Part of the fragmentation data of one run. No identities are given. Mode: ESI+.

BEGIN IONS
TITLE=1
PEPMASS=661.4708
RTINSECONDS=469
133.0571 333
151.0701 281
161.0468 354
179.0683 468
197.0912 270
207.0606 863
216.9132 364
225.0706 999
243.0875 281
257.1110 198
271.1255 302
355.2184 406
377.1834 760
381.8650 270
437.2270 229
446.9113 333
489.3279 239
549.3403 458
550.3264 447
601.4402 915
602.4270 385
658.4971 458
659.5085 146
END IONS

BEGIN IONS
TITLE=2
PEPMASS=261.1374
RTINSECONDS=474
146.0464 119
147.0617 310
151.0305 97
159.0625 180
172.0685 141
174.0390 79
175.0573 999
176.0716 231
185.0734 119
188.0708 83
189.0696 148
198.0762 101
219.1244 72
233.0974 119
END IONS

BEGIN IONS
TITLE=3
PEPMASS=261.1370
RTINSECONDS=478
129.0517 94
147.0598 249
174.0675 94
175.0606 999
188.0704 265
190.0688 100
198.0603 97
207.0959 110
258.1461 68
END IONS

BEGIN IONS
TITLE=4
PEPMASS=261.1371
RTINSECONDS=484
147.0573 357
151.0303 628
159.0585 414
175.0551 999
176.0713 442
186.0804 328
188.0627 528
189.0660 985
201.0654 528
207.0935 271
242.1560 414
259.1477 357
END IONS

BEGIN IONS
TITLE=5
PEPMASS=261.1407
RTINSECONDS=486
120.0376 230
146.0499 180
147.0579 165
148.0675 323
175.0551 999
176.0537 546
190.0746 151
246.1190 201
END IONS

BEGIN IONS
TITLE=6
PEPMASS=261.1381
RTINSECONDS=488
146.0591 84
147.0596 341
159.1356 127
162.0517 74
175.0577 999
176.0609 84
179.1050 169
186.0860 84
187.0567 95
188.0617 88
208.0867 84
225.9143 74
END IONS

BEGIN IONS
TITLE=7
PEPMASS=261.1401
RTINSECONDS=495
146.0539 290
147.0589 143
173.0824 125
175.0574 999
177.7850 86
189.0758 182
203.0872 91
204.0968 112
258.1505 86
END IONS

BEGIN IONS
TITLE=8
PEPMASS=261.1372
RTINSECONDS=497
134.0526 244
146.0522 169
147.0652 407
159.0641 116
170.0610 163
175.0585 999
176.0609 134
179.1145 169
188.0664 163
202.0906 151
207.0960 186
234.1228 122
258.1462 116
END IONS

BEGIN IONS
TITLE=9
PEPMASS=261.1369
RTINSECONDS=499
118.0568 165
146.0516 535
147.0613 684
151.0236 417
158.0921 275
159.0554 220
162.0438 260
175.0570 999
175.9036 189
186.0819 330
188.0661 220
201.0738 275
207.0860 181
217.1111 165
259.1628 181
END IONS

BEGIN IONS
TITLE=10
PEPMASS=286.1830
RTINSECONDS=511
146.0480 44
147.0587 145
158.0494 104
159.0630 274
170.0765 57
172.0736 96
173.0740 68
174.0595 118
175.0555 613
183.0654 88
186.0513 999
187.0478 60
188.0618 175
200.0645 57
201.0786 183
202.0802 118
212.1055 66
240.1381 93
255.1933 55
284.3192 66
END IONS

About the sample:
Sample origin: Pseudomonas aeruginosa
Instrument: microTOF LC
Preparation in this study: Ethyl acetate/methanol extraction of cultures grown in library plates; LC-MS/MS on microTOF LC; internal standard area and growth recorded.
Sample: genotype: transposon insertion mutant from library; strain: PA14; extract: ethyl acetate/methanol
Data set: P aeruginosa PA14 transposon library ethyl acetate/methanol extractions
